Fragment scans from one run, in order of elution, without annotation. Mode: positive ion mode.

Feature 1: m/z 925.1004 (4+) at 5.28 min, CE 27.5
309.2798 100
310.2838 19
841.0217 12
1532.6157 12
1547.8584 12
1842.3617 13
2283.6130 14

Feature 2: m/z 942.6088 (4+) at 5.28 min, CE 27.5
307.2643 8
309.2792 43
310.2825 12
381.0348 6
526.0762 7
672.0546 7
942.6102 100
1816.4447 10

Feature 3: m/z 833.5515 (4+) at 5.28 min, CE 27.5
283.2635 7
307.2656 7
309.2795 100
310.2839 17
317.0115 5
349.8262 5
395.8257 5
412.4572 5
464.1032 6
563.6452 7
673.7106 6
3037.5930 10

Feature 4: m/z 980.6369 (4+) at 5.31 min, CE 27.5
288.1533 5
307.2628 6
309.2792 100
310.2827 17
597.2845 6
697.8981 6
702.7443 6
843.0724 6
909.0785 6
1175.2963 7
2059.9153 8
2289.1758 7

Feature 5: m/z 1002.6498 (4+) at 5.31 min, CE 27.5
307.2639 6
309.2796 100
309.3097 7
310.2849 20
416.9974 6
454.7554 6
473.4069 7
923.1015 8
1370.7039 8

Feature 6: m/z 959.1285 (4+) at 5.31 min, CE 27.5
274.6936 5
309.2794 100
310.2824 26
327.2027 7
371.2306 9
508.2433 10
514.3320 6
707.9414 8
1592.0796 8
3261.2698 9
3314.6299 9

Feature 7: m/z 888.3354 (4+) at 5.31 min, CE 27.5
283.2637 7
307.2625 8
309.2798 100
310.2833 27
629.3582 9
691.2667 8
707.2448 8
1021.8573 9
1590.8030 10
1954.9486 10

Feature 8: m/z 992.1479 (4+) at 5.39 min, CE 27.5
283.1769 6
286.2518 5
309.2798 100
310.2836 24
371.2295 7
417.7603 6
701.1135 6
765.4832 6
768.2734 7
777.9720 6
886.7229 5
1228.9861 6

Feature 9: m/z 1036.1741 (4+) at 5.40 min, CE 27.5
309.2796 100
310.2856 18
568.0643 11
958.8460 11
1726.0691 12
1851.2841 13
2474.2539 15
2790.6133 13
3774.7869 14

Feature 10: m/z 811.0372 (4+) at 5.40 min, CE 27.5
238.8392 6
244.4887 7
279.3129 9
307.2654 16
309.2795 100
310.2854 8
379.5436 8
391.9554 8
419.3076 9
655.1903 9
911.2709 9
1153.4042 9
1594.1554 11
1691.1768 10
2833.1675 14

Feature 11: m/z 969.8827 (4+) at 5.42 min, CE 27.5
309.2449 8
309.2797 100
310.2834 15
341.6564 5
508.2950 7
1296.4064 7

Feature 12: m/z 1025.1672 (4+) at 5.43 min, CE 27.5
309.2790 100
310.2822 17
368.6119 8
380.8737 7
390.1402 8
428.3739 7
453.7662 7
632.7539 9
841.7888 9
1329.1156 9
1590.0959 12
3459.8740 11

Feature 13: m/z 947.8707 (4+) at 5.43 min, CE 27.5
283.1794 6
304.5005 4
309.2795 100
310.2830 19
369.2839 5
369.3383 5
371.2289 6
478.4203 6
845.0660 8
3409.0378 8
3626.6697 9

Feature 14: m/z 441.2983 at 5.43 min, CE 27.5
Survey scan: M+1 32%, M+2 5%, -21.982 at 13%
55.9482 51
84.1066 66
91.9488 73
91.9536 100
112.8405 62
175.9022 57
178.1045 68
189.0134 68

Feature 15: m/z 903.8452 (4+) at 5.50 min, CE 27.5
283.2616 8
309.2797 100
310.2826 23
327.1990 9
508.2320 15
685.8458 10
1594.9053 12
1731.6439 13
3358.4253 17

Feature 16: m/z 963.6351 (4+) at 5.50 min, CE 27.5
282.0124 13
283.2640 64
283.2933 12
283.5840 12
309.2795 100
310.2814 26
417.5412 14
591.3230 18
675.4384 17
1586.5675 20
1826.2711 20
1920.4540 20
3028.7520 23

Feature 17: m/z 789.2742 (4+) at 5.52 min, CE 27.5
221.2883 5
309.2792 100
310.2848 16
345.7808 5
390.2764 7
412.0145 6
480.2781 6
1428.9977 8
1737.2732 9
1918.4529 8
2362.7437 9
2640.5188 9

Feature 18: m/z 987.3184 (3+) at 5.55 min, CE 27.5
234.5111 9
307.2624 24
309.2805 100
310.2826 15
361.0917 9
796.1895 13
877.9499 12

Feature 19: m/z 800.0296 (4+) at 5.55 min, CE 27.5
307.2634 9
309.2797 100
310.2844 19
357.4991 7
419.3838 8
518.8398 8
638.4365 11
902.5604 10
1130.6202 11
2170.1477 13

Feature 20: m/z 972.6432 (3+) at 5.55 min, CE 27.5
211.5044 8
257.3737 8
283.1760 8
307.2663 11
309.2799 100
310.2831 20
480.1498 9
654.9510 9
861.8348 11
863.7578 11
989.2965 11
1302.1741 13

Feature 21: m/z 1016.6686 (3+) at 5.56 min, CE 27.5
287.0139 15
306.7823 16
307.2627 27
309.2797 100
310.2824 25
331.1750 14
1607.6401 21
1965.7915 20

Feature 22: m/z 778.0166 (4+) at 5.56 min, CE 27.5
247.9830 9
252.5378 10
288.5073 9
309.2792 100
310.2834 12
328.4988 9
579.4645 12
681.0335 11
2411.2449 18

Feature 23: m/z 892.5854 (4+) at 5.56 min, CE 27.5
244.2397 6
276.7921 7
283.2653 15
307.2650 9
309.2792 100
310.2841 16
406.0309 9
919.7469 12
922.1969 9
981.0761 10
1282.8854 10
1596.0277 10
1596.4845 13
1695.4895 12
2484.7075 12
2565.7620 11

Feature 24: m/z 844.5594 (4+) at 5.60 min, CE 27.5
253.4508 3
309.2794 100
310.2841 17
373.6855 4
661.4840 13
756.0323 4
785.4749 10
1111.4026 6
1442.2432 5
1687.9514 5
1979.3588 5
2235.7190 7
2548.8933 6

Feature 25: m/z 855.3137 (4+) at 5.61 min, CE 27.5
283.2652 6
305.8254 5
309.2797 100
310.2830 11
338.6932 5
508.2053 7
537.3760 6
658.2326 7
686.2275 7
708.6305 5
976.5804 6
1376.1005 6
1824.2913 7

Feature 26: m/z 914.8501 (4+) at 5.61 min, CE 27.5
283.2659 4
285.1221 3
294.9408 4
302.0773 4
309.2794 100
310.2836 27
321.9153 4
327.2029 4
491.1554 4
1584.9398 6
1968.7758 6
2286.0879 6

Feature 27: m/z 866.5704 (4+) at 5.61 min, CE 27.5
283.2631 5
298.3064 5
309.2795 100
310.2837 20
337.2738 6
672.6010 7
1118.5220 7
1210.5347 9
1339.7549 7
1418.4706 7
2674.2825 7

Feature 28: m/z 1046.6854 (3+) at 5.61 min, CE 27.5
218.4480 9
223.2778 8
245.2129 8
309.2795 100
310.2825 21
602.1860 13
814.7556 15
1038.8628 13
1283.6960 15
1597.1803 15

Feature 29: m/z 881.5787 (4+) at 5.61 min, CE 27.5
255.5999 8
283.2628 8
286.9894 9
309.2796 100
310.2821 15
414.2290 8
458.5222 9
595.9094 9
2723.7920 13

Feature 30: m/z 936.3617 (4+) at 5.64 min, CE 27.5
285.4875 4
309.2793 100
310.2830 11
371.2307 6
409.3532 4
415.9660 6
424.7910 5
430.5293 4
507.6364 5
1566.0981 6

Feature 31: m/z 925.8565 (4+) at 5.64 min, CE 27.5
279.9629 5
309.2791 100
310.2841 19
337.2745 20
519.5893 7
585.6008 5
650.5894 7
1076.5457 7
1594.9822 7

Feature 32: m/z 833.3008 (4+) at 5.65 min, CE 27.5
235.1355 4
247.2429 4
309.2794 100
310.2815 21
379.6837 4
507.8065 6
547.5305 5
653.1553 5
818.1340 7
1493.1335 6
1654.0338 7

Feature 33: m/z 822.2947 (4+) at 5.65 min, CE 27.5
307.2651 5
309.2796 100
309.3145 6
310.2834 16
509.6237 5
639.4980 6
763.4943 6
997.6753 5
1098.8668 8
1398.9501 6
2139.3655 7

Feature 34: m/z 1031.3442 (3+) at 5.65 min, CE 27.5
264.0724 9
269.2678 9
307.2653 22
308.2676 10
309.2802 100
508.1061 13
1399.4387 14
1953.0758 17
2174.4480 14
2973.7637 17

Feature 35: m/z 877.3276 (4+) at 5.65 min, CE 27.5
283.2622 8
309.2793 100
310.2833 17
315.9004 5
477.1206 6
490.0318 7
809.5331 10
1280.1404 8
1399.8346 10
1423.5078 9

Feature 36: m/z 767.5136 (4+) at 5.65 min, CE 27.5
248.6144 5
309.2799 100
310.2828 23
381.4999 7
529.1012 6
584.5164 8
1731.0511 9

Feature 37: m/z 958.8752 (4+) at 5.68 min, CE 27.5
272.8837 4
283.1756 4
283.2650 6
307.2635 6
309.2791 100
310.2837 23
311.2916 3
313.9595 4
371.2263 6
899.0450 5
1052.6920 4
1608.8221 6

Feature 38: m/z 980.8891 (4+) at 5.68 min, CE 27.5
304.6581 6
309.2794 100
310.2838 23
371.5414 7
380.2245 7
884.0311 8
963.6516 8
1670.2804 10

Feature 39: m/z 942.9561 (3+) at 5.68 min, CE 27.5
270.2809 9
307.2647 20
309.2793 100
310.2838 16
465.3585 14
508.3415 16
839.9412 11
897.3376 12
1510.4485 14

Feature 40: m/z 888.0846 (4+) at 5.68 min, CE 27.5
260.9249 5
283.1750 7
297.7862 6
309.2794 100
310.2843 20
676.2112 7
765.8837 7
849.0297 8
2702.2280 8

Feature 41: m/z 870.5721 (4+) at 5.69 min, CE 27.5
285.0378 8
306.8652 8
309.2796 100
310.2825 21
322.2305 8
413.2800 9
478.7948 9
646.0299 9
1300.7606 11
1516.0541 11
1667.9714 14

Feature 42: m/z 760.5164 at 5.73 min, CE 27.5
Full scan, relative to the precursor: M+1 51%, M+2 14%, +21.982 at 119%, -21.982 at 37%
89.0602 4
91.9530 6
148.0044 100
184.0737 8
395.2567 6
484.2495 3
502.2609 18
520.2722 4

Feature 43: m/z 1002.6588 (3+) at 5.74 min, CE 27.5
210.2054 4
222.3906 4
225.7612 4
307.2656 7
309.2794 100
310.2829 11
455.9937 7
461.0958 6
681.2928 6
714.3781 6
717.7473 6
890.9195 7
1171.0288 6

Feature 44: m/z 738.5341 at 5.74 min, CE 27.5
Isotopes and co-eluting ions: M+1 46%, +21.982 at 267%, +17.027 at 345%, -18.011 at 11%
89.0600 55
91.9489 100
91.9538 97
152.0946 41
266.0179 57
311.2241 46
356.9041 48
398.2636 45
579.8499 44
625.1199 54

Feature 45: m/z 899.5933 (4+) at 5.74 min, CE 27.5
306.6370 4
307.2629 5
309.2798 100
310.2826 12
327.1997 4
508.0735 7
509.9184 5
922.9657 5
1016.9933 6

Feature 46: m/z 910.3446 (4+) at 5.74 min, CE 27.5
309.2795 100
309.3103 10
310.2841 18
323.6897 6
779.1895 10
782.5016 27
784.5134 13
855.8533 9
1221.2128 8
1309.8065 9

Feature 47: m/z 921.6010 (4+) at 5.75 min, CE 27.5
275.6110 8
309.2804 100
310.2843 21
364.5049 8
463.2594 10
626.4803 12
785.5037 14
1109.2111 11
1505.3828 12
1552.8757 13
1728.8594 11
2934.2292 14

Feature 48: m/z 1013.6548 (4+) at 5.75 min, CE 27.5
309.2781 100
417.8653 20
430.5128 19
779.3782 29
955.9614 27
1084.4592 30
1195.8300 26
1374.0101 27
2827.0308 33
3629.1130 30

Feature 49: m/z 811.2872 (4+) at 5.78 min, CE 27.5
252.9130 3
280.6395 3
309.2796 100
309.3147 5
310.2822 18
327.2041 4
345.9378 3
859.8486 4
863.7094 4
1009.8826 4
1110.6871 5
1449.4209 5

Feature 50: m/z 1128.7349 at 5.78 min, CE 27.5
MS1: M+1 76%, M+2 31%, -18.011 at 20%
91.9488 51
91.9549 30
219.1756 31
269.8760 17
461.2184 50
484.9686 18
551.9567 19
609.2734 100
665.3314 99
721.3906 62
757.3207 20
775.3319 25
826.6804 19

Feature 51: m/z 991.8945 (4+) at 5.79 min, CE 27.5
276.1856 9
309.2792 100
310.2845 25
324.0469 13
341.0104 12
482.3345 12
547.4488 13
1009.1464 16
1024.4940 18
1368.3998 16
2402.4346 17

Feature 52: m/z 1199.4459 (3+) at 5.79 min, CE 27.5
251.6565 28
309.2809 100
2004.4304 50
2428.4375 41
3100.0681 42
3203.7227 44

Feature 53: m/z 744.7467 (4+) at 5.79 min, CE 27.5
243.8297 13
243.9222 10
309.2798 100
339.1503 14
343.5798 13
346.5842 13
360.5713 13
386.9831 13
680.9452 17

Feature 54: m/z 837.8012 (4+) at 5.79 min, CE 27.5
255.5883 10
283.2643 24
309.2795 100
318.0264 9
487.2057 12
564.0464 11
709.8862 16

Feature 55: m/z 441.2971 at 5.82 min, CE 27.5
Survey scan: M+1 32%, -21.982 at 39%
67.9417 9
91.9530 44
353.0069 11
441.2982 100

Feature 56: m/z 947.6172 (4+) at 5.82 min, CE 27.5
301.5937 8
307.3896 8
309.2794 100
310.2832 22
1303.5264 10
1418.6042 12
1507.1915 11
1697.0563 10
1795.5002 10

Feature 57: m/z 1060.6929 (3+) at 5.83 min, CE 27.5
309.2797 100
321.8253 13
433.7394 15
904.5154 16
1052.1099 18
1610.9930 22
3039.8984 28

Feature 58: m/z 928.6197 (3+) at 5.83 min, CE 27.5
218.0087 5
258.1804 6
307.2636 15
309.2794 100
310.2841 15
368.2558 9
403.3606 8
508.0919 8
525.8947 7
872.6958 11
1430.6379 10
1495.7690 9
1749.1256 11

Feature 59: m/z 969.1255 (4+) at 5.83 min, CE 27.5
270.2390 13
309.2783 100
310.2835 21
313.4546 14
335.4366 14
337.0605 13
603.7449 17
665.6415 16
713.3531 19
765.4669 17
1488.1591 21
3434.5117 23

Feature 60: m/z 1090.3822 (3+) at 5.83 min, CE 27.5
269.0588 18
309.2795 100
310.2827 34
371.8443 20
448.5362 25
538.8820 24
893.7931 28
1314.3093 29
1465.4984 28
1489.0928 26

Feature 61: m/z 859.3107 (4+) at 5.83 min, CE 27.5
283.2637 28
309.2798 100
310.2831 24
334.3351 16
377.2172 16
381.7134 17
466.5251 16
492.5841 16
494.6969 18
812.2710 21
1153.4514 21
2057.4426 29

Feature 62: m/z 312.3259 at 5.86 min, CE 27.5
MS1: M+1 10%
56.9145 2
58.8893 2
73.9933 2
77.0588 3
88.0759 3
89.8815 3
91.9469 3
91.9519 15
312.3268 100

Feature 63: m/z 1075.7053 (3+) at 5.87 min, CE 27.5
309.2795 100
310.2841 19
453.1700 12
508.0811 18
712.1155 16
1595.7416 15

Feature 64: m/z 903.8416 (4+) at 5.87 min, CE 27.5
309.2795 100
310.2852 19
418.0948 10
435.7971 9
543.1096 9
574.7724 10
621.5200 10
1594.1833 15
1674.4457 14
1697.8219 15

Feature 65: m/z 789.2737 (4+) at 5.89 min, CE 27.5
216.2815 4
245.3672 4
259.6201 4
309.2795 100
310.2824 12
329.6211 5
516.2254 5
648.8406 5
805.3059 6
1018.1243 7
2254.4446 8
2271.1189 8

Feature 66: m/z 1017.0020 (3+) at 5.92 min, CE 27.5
309.2795 100
310.2852 11
396.1128 5
407.1635 4
511.3912 5
625.7834 5
670.6071 5
959.4706 6

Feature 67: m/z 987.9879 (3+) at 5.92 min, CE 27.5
220.5125 3
307.2661 7
309.2793 100
310.2838 22
502.8851 5
506.1375 4
1618.2023 6
2194.4082 5
2379.2798 6

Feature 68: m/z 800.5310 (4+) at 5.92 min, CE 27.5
264.9597 3
309.2795 100
310.2834 13
612.8965 5
782.5728 6
808.1160 4
1022.3253 5
1114.7524 5
1639.3013 5
1639.7318 5
2542.4927 7

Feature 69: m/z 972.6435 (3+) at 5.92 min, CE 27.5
217.5202 5
283.1751 5
307.2630 11
309.2801 100
310.2839 13
839.0356 7
1027.4607 7
1582.1915 7

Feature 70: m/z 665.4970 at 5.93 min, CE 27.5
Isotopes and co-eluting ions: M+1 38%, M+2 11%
73.9436 6
82.0275 5
91.9497 20
212.1210 7
604.3171 6
665.4997 100

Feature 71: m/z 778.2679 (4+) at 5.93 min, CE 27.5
283.2617 5
309.2798 100
310.2826 13
350.6119 5
508.0768 7
629.0094 6
631.1816 6
834.4725 6
1919.7498 8
2165.2639 8
2836.8994 9

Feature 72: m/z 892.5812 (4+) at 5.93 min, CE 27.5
283.2612 12
309.2790 100
346.3412 9
395.0565 9
678.3806 11

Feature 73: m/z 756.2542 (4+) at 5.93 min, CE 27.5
255.9586 8
259.0564 7
276.2544 7
296.5801 8
309.2797 100
310.2827 16
754.3605 10
820.9265 11
1644.0861 12
2627.3784 15

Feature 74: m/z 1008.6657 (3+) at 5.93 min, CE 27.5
237.3889 15
283.2650 55
309.2798 100
310.2845 21
434.7424 19
447.0447 19
615.6517 18
822.9291 24
1280.6545 26
1393.4923 24
2193.2402 26

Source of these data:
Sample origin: Mus musculus
Acquired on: Thermo Q Exactive Orbitrap
This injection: treatment: dimethyl fumarate; medium: control diet; material: blood plasma; diet: ctrl; sample source: Plasma; chromatography: Reversed phase; Thermo Acclaim C30 (150 x 2.1mm,3um)
Dataset: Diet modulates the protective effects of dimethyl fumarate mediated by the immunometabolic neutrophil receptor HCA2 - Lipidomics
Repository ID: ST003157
